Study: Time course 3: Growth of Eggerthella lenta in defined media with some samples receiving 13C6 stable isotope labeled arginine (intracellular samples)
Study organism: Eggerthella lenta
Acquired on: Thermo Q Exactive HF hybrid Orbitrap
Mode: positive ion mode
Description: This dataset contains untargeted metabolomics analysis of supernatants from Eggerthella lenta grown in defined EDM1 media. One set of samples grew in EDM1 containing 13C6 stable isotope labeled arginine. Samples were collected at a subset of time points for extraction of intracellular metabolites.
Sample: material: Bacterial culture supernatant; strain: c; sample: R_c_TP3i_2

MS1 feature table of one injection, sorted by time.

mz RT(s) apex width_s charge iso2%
88.076 180 4.1e5 19 - -
234.115 180 5.9e4 142 - -
208.170 180 5.8e4 136 - -
309.895 180 4.4e4 5 - -
178.035 180 4.2e4 7 - -
143.118 180 3.4e4 7 - -
194.159 181 4.0e4 5 - -
195.994 181 3.5e4 2 - -
271.275 181 1.7e5 6 - -
214.064 181 1.0e5 9 - -
76.039 181 8.0e4 7 - -
464.723 181 4.7e4 18 - -
90.507 181 3.9e4 3 - -
99.092 181 3.7e4 33 - -
197.168 182 1.1e5 13 - -
434.822 182 5.2e4 38 - -
179.064 182 4.9e4 82 - -
300.199 183 1.2e5 6 2 -
196.156 183 1.1e5 12 - -
198.196 183 9.5e4 15 - -
99.014 183 7.3e4 5 - -
230.248 183 5.8e4 27 - -
228.232 183 5.5e4 28 - -
400.822 183 4.9e4 12 - -
74.085 183 4.0e4 22 - -
160.031 183 3.8e4 3 - -
197.980 183 3.8e4 7 - -
258.886 183 3.5e4 5 - -
146.060 183 3.5e4 4 - -
196.180 183 2.1e5 14 - -
196.187 183 6.6e4 8 - -
141.928 183 6.0e4 17 - -
318.264 183 5.5e4 9 - -
214.135 183 5.3e4 27 - -
133.927 183 5.1e4 11 - -
161.973 183 3.7e4 14 - -
141.954 184 2.0e5 8 - -
96.961 184 1.3e5 30 - -
144.976 184 7.5e4 14 - -
144.977 184 6.3e4 7 - -
176.144 184 4.8e4 28 - -
110.060 184 4.6e4 10 - -
214.210 184 3.6e4 9 - -
121.065 184 3.5e4 6 - -
140.967 184 5.8e4 6 - -
599.390 184 4.8e4 4 - -
228.008 184 4.5e4 18 - -
198.236 184 3.7e4 8 - -
214.972 185 1.4e5 7 - -
151.097 185 4.1e4 15 - -
214.204 185 4.3e4 9 - -
213.974 185 3.8e4 14 - -
158.024 186 1.1e5 5 - -
96.961 186 9.1e4 2 - -
117.110 186 4.4e4 21 - -
60.064 186 4.4e4 18 - -
74.099 187 7.4e4 2 - -
182.154 188 4.3e4 14 - -
74.085 188 3.5e4 7 - -
99.014 189 5.0e4 7 - -
141.952 189 1.8e5 38 - -
214.130 189 5.5e4 12 - -
110.522 189 5.5e4 22 - -
336.311 189 4.7e4 23 - -
215.150 189 3.9e4 6 - -
195.994 189 3.5e4 7 - -
196.159 190 2.0e5 18 - -
96.961 190 1.2e5 7 - -
164.107 190 5.9e4 25 - -
140.967 190 4.6e4 5 - -
90.507 190 4.0e4 4 - -
221.994 190 3.5e4 6 - -
214.057 190 8.5e4 5 - -
139.095 190 7.2e4 16 - -
200.074 190 4.4e4 55 - -
119.975 190 3.4e4 32 - -
404.301 191 4.8e4 17 - -
357.824 191 4.1e4 4 - -
337.121 191 3.5e4 8 - -
196.152 192 7.7e4 13 - -
400.822 192 5.4e4 84 - -
309.895 192 4.2e4 7 - -
248.863 192 3.7e4 5 - -
214.067 193 2.5e5 7 - -
214.112 193 2.1e5 21 - -
196.161 194 2.2e5 18 - -
187.144 194 1.8e5 7 - -
197.168 194 1.0e5 24 - -
141.972 194 3.9e4 5 - -
214.031 194 3.0e5 5 1 -
160.133 194 1.0e5 7 - -
214.050 194 7.6e4 6 - -
144.988 194 7.5e4 23 - -
214.123 194 6.2e4 5 - -
277.860 194 5.9e4 37 - -
206.067 194 4.6e4 17 - -
363.790 194 3.4e4 4 - -
198.177 195 2.5e5 8 - -
214.126 195 8.1e4 10 - -
184.540 195 3.7e4 15 - -
214.064 196 1.1e5 8 - -
196.187 196 7.3e4 15 - -
196.219 197 7.7e4 34 - -
198.197 197 7.3e4 5 - -
140.967 197 5.7e4 5 - -
438.379 197 4.9e4 34 - -
536.728 197 4.6e4 5 - -
165.139 197 4.6e4 9 - -
117.960 197 4.4e4 50 - -
214.033 198 3.1e5 4 - -
100.932 198 2.3e5 51 - -
215.105 198 9.2e4 6 - -
196.120 198 8.6e4 20 - -
217.098 198 6.4e4 21 - -
141.929 198 4.3e4 4 - -
228.008 198 3.5e4 9 - -
101.107 199 1.6e5 30 - -
182.998 199 7.3e4 8 - -
141.927 199 7.0e4 6 - -
144.963 199 4.5e4 15 - -
130.065 199 4.2e4 11 - -
142.159 199 4.1e4 22 - -
200.074 199 3.9e4 14 - -
93.040 199 3.6e4 14 - -
184.181 199 3.4e4 8 - -
99.014 199 6.5e4 11 - -
228.232 199 5.6e4 100 - -
99.969 200 4.6e4 5 - -
140.967 200 4.6e4 5 - -
109.023 200 4.0e4 20 - -
196.180 201 2.3e5 78 - -
214.030 201 2.2e5 5 - -
196.152 201 8.2e4 12 - -
182.969 201 5.4e4 17 - -
97.973 201 4.2e4 11 - -
377.957 201 3.9e4 5 - -
210.185 201 3.6e4 15 - -
146.988 201 3.5e4 5 - -
214.071 202 3.1e5 20 1 -
237.006 202 1.6e5 7 - -
200.164 202 1.2e5 19 - -
231.130 202 5.8e4 6 - -
366.798 202 5.1e4 21 - -
140.967 203 4.5e4 7 - -
161.974 203 3.9e4 23 - -
198.177 203 2.8e5 3 - -
214.067 203 1.9e5 4 - -
208.154 203 1.4e5 17 - -
170.081 203 9.1e4 23 - -
214.048 203 4.9e4 4 - -
221.994 203 4.3e4 12 - -
146.027 203 3.6e4 28 - -
258.243 203 3.6e4 7 - -
153.103 203 3.4e4 4 - -
214.146 204 2.6e5 8 1 -
183.030 204 5.4e4 15 - -
196.944 204 4.3e4 22 - -
74.108 204 4.2e4 29 - -
141.102 204 3.4e4 24 - -
99.014 205 7.2e4 5 - -
196.189 205 4.3e4 12 - -
462.147 205 4.1e4 20 - -
87.092 205 5.5e5 4 - -
139.050 205 2.6e5 8 - -
183.002 205 4.1e4 11 - -
233.122 206 5.1e4 10 - -
482.406 206 4.3e4 10 - -
214.060 206 1.1e5 7 - -
213.976 206 4.9e4 11 - -
214.126 207 6.6e4 5 - -
304.285 207 4.4e4 10 - -
245.114 207 3.5e4 6 - -
89.507 207 1.1e5 33 - -
184.989 207 1.0e5 24 - -
260.151 207 5.2e4 5 - -
599.391 207 5.0e4 5 - -
184.540 207 4.5e4 12 - -
182.970 207 3.6e4 6 - -
214.033 208 3.0e5 12 - -
300.199 208 2.9e5 6 2 -
213.207 208 8.6e4 14 - -
146.097 208 5.8e4 12 - -
464.723 208 4.2e4 37 - -
153.139 208 3.8e4 12 - -
214.050 208 3.8e4 7 - -
214.029 209 2.0e5 6 1 -
96.961 210 1.2e5 44 - -
198.196 210 8.7e4 4 - -
198.174 210 7.3e4 6 - -
154.123 210 5.2e4 10 - -
214.211 210 5.1e4 10 - -
200.075 210 5.0e4 14 - -
214.205 210 5.0e4 20 - -
140.144 210 4.6e4 9 - -
90.507 210 4.6e4 5 - -
258.886 210 4.5e4 24 - -
227.220 210 4.4e4 10 - -
337.121 210 3.9e4 23 - -
121.065 210 3.4e4 50 - -
64.016 210 3.4e4 15 - -
198.177 211 2.9e5 10 - -
111.020 211 1.8e5 13 - -
182.977 211 1.7e5 18 - -
114.128 211 1.7e5 108 - -
196.151 211 7.3e4 13 - -
214.054 211 6.8e4 7 - -
183.000 211 6.4e4 25 - -
182.969 211 5.9e4 9 - -
197.002 211 5.7e4 39 - -
394.353 211 5.3e4 8 - -
449.815 211 4.9e4 25 - -
187.981 211 4.4e4 8 - -
206.067 211 4.3e4 12 - -
92.037 211 5.4e5 68 - -
213.973 211 4.2e4 7 - -
176.960 211 3.5e4 42 - -
152.048 211 3.4e4 16 - -
363.790 212 4.6e4 10 - -
212.165 212 3.9e4 8 - -
214.149 213 2.6e5 4 - -
268.140 213 3.7e4 4 - -
99.969 213 3.4e4 5 - -
214.067 213 2.1e5 14 - -
184.181 213 4.1e4 13 - -
182.976 214 1.9e5 28 - -
170.097 214 1.1e5 316 - -
338.342 214 6.1e4 64 - -
140.967 214 4.7e4 10 - -
146.027 214 4.5e4 8 - -
371.316 214 4.4e4 45 - -
109.022 214 4.0e4 10 - -
74.085 214 3.6e4 29 - -
432.823 214 3.5e4 7 - -
196.156 215 9.4e4 11 - -
214.050 215 6.4e4 2 - -
99.014 215 6.3e4 8 - -
214.138 215 4.9e4 12 - -
144.081 215 3.6e4 9 - -
73.089 215 3.6e4 31 - -
77.039 216 5.6e5 2 - -
214.109 216 3.1e5 10 - -
198.196 216 7.6e4 4 - -
260.259 216 3.5e4 4 - -
184.989 217 7.2e4 4 - -
77.999 217 3.9e4 23 - -
165.139 217 3.6e4 7 - -
462.147 217 3.5e4 6 - -
156.139 218 2.6e5 8 - -
196.118 218 6.5e4 15 - -
99.055 218 5.2e4 25 - -
140.967 218 5.2e4 6 - -
182.154 218 3.8e4 19 - -
215.105 219 9.3e4 5 - -
253.192 219 6.4e4 12 - -
233.122 219 5.7e4 18 - -
99.014 219 4.0e4 5 - -
536.166 219 3.4e4 7 - -
214.147 220 2.9e5 20 - -
258.886 220 4.3e4 8 - -
213.974 220 4.1e4 10 - -
320.884 220 3.8e4 13 - -
228.008 220 3.6e4 5 - -
159.149 220 3.5e4 17 - -
313.144 220 5.8e4 16 - -
218.091 220 4.6e4 20 - -
196.153 222 7.8e4 9 - -
214.046 222 4.6e4 16 - -
336.312 222 3.8e4 19 - -
363.790 222 3.7e4 3 - -
213.968 222 4.8e4 20 - -
141.953 223 1.9e5 11 - -
214.977 223 7.7e4 9 - -
213.208 223 7.7e4 6 - -
183.001 223 4.5e4 7 - -
170.129 223 3.7e4 6 - -
214.119 224 1.6e5 8 - -
214.064 224 1.2e5 8 - -
197.168 224 1.2e5 18 - -
141.967 224 7.3e4 8 - -
182.999 224 6.4e4 16 - -
181.170 224 3.7e4 26 - -
213.980 225 1.5e5 7 - -
87.100 225 9.8e4 12 - -
359.910 225 7.4e4 6 - -
255.006 225 7.0e4 9 - -
459.836 225 4.7e4 6 - -
99.969 225 4.6e4 9 - -
246.243 225 3.9e4 9 - -
198.196 225 8.4e4 4 - -
106.050 225 5.8e4 4 - -
143.118 225 4.5e4 22 - -
182.942 225 3.8e4 14 - -
198.237 225 3.6e4 16 - -
196.190 225 3.5e4 6 - -
193.106 226 4.7e4 38 - -
80.050 226 4.4e4 48 - -
217.098 227 5.9e4 31 - -
183.032 227 4.3e4 10 - -
182.976 227 1.7e5 12 - -
197.168 227 1.1e5 10 - -
244.867 227 4.8e4 10 - -
140.967 227 4.2e4 7 - -
320.884 227 4.0e4 7 - -
380.337 227 3.6e4 14 - -
196.162 228 2.5e5 16 - -
198.196 229 8.1e4 8 - -
214.128 229 7.1e4 22 - -
214.211 229 4.5e4 9 - -
74.100 229 7.0e4 3 - -
233.122 229 3.8e4 3 - -
183.985 230 1.2e5 17 - -
196.156 230 9.8e4 9 - -
200.192 230 1.1e5 214 - -
144.988 230 6.6e4 14 - -
241.228 230 3.4e4 4 - -
243.208 231 7.1e4 18 - -
140.967 231 4.1e4 8 - -
74.085 231 3.8e4 13 - -
215.105 232 1.0e5 7 - -
198.177 233 2.7e5 3 - -
200.075 233 4.8e4 34 - -
214.203 233 4.4e4 20 - -
213.212 234 1.4e5 6 - -
214.972 234 1.4e5 5 - -
99.014 234 4.8e4 11 - -
196.151 234 4.3e4 5 - -
366.798 234 4.0e4 14 - -
99.969 234 3.9e4 7 - -
160.133 234 3.6e4 6 - -
106.050 234 3.6e4 6 - -
214.034 235 2.9e5 6 1 -
214.060 235 9.7e4 7 - -
184.989 235 6.4e4 5 - -
336.311 235 4.2e4 12 - -
268.140 235 3.9e4 6 - -
258.886 235 3.7e4 8 - -
214.151 235 1.2e5 6 - -
196.184 235 1.0e5 33 - -
394.353 235 6.0e4 18 - -
197.168 236 1.0e5 6 - -
213.974 236 4.9e4 18 - -
181.134 236 3.8e4 9 - -
214.045 237 4.6e4 5 - -
88.022 237 3.8e4 33 - -
198.177 237 2.9e5 10 - -
441.788 237 9.3e4 15 2 -
214.064 237 8.3e4 3 - -
154.123 237 4.2e4 5 - -
320.884 237 4.2e4 18 - -
182.977 238 1.4e5 16 - -
141.929 238 4.2e4 4 - -
169.170 238 3.6e4 26 - -
165.139 238 3.6e4 20 - -
117.110 238 3.6e4 9 - -
196.152 239 7.8e4 12 - -
141.948 239 5.9e4 9 - -
194.118 239 4.8e4 59 - -
214.112 239 1.8e5 7 - -
198.196 239 8.1e4 12 - -
233.122 239 6.8e4 19 - -
320.280 239 4.7e4 34 - -
106.050 239 3.5e4 3 - -
214.149 240 2.4e5 7 - -
141.991 240 4.9e4 6 - -
140.967 240 4.5e4 5 - -
449.814 240 4.1e4 20 - -
124.112 240 3.7e4 3 - -
494.813 240 3.5e4 22 - -
60.064 241 8.1e4 13 - -
180.150 241 3.9e4 4 - -
214.031 242 3.0e5 7 1 -
196.156 242 9.9e4 6 - -
331.916 242 8.2e4 26 - -
190.144 242 7.3e4 5 - -
278.186 242 6.3e4 4 - -
109.023 242 4.5e4 15 - -
140.967 242 4.5e4 4 - -
350.327 242 3.9e4 9 - -
60.057 242 3.9e4 3 - -
106.050 242 3.8e4 5 - -
196.118 243 6.8e4 30 - -
217.098 243 6.3e4 27 - -
159.027 243 5.4e4 69 - -
214.132 243 5.3e4 9 - -
210.185 243 4.6e4 10 - -
193.106 243 4.2e4 20 - -
380.338 243 3.7e4 11 - -
110.522 244 4.0e4 14 - -
77.999 244 5.0e4 4 - -
182.154 244 3.7e4 18 - -
89.507 245 1.3e5 16 - -
214.119 245 1.2e5 18 - -
115.964 245 1.1e5 19 - -
214.058 245 9.1e4 15 - -
144.989 245 7.8e4 16 - -
154.123 245 4.8e4 22 - -
80.050 245 4.4e4 34 - -
186.957 245 3.8e4 12 - -
119.975 245 3.7e4 15 - -
214.067 245 2.0e5 8 - -
